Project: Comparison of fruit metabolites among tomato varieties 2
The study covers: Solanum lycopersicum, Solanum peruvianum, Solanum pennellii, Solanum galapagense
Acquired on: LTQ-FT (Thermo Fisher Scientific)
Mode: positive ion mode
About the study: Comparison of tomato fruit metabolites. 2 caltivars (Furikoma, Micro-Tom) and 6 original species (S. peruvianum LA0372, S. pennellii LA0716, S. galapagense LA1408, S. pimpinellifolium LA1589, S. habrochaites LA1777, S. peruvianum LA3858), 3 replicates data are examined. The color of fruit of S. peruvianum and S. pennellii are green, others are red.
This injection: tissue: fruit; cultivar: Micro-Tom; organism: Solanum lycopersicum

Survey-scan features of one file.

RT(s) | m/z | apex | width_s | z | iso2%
2995 | 786.607 | 8.2e3 | 20 | - | -
2997 | 391.284 | 1.6e4 | 13 | - | -
2997 | 470.359 | 1.2e4 | 33 | - | -
2999 | 695.468 | 1.2e4 | 55 | - | -
2999 | 311.996 | 8.0e3 | 13 | - | -
2999 | 236.178 | 6.7e3 | 16 | - | -
2999 | 740.512 | 5.5e3 | 20 | - | -
2999 | 897.632 | 5.0e3 | 15 | - | -
3001 | 394.354 | 1.4e4 | 20 | - | -
3001 | 540.939 | 9.1e3 | 55 | - | -
3005 | 758.602 | 6.4e3 | 15 | - | -
3005 | 610.305 | 4.7e3 | 20 | - | -
3005 | 376.022 | 4.3e3 | 7 | - | -
3006 | 377.044 | 7.6e4 | 9 | 1 | 101
3008 | 526.433 | 2.1e4 | 33 | - | -
3008 | 999.566 | 1.1e4 | 22 | - | -
3014 | 391.285 | 3.4e4 | 28 | - | -
3016 | 482.407 | 1.4e4 | 22 | - | -
3016 | 842.523 | 8.9e3 | 31 | - | -
3017 | 308.001 | 2.5e4 | 28 | - | -
3017 | 438.380 | 1.3e4 | 26 | - | -
3019 | 610.297 | 1.3e4 | 33 | - | -
3019 | 392.288 | 8.2e3 | 17 | - | -
3019 | 415.199 | 8.1e3 | 9 | - | -
3019 | 611.276 | 6.4e3 | 37 | - | -
3019 | 377.033 | 4.5e3 | 13 | - | -
3021 | 381.037 | 2.4e4 | 55 | - | -
3021 | 811.402 | 1.2e4 | 11 | - | -
3021 | 380.043 | 8.8e3 | 66 | - | -
3021 | 1123.719 | 7.6e3 | 17 | - | -
3021 | 540.623 | 7.1e3 | 43 | - | -
3021 | 376.023 | 7.0e3 | 44 | - | -
3025 | 792.569 | 8.3e3 | 24 | - | -
3027 | 376.050 | 8.9e3 | 17 | - | -
3027 | 378.051 | 3.9e3 | 21 | - | -
3032 | 791.565 | 2.2e4 | 89 | - | -
3032 | 308.001 | 2.1e4 | 9 | - | -
3032 | 379.034 | 1.1e4 | 28 | - | -
3032 | 541.275 | 1.0e4 | 21 | - | -
3032 | 818.918 | 7.6e3 | 13 | - | -
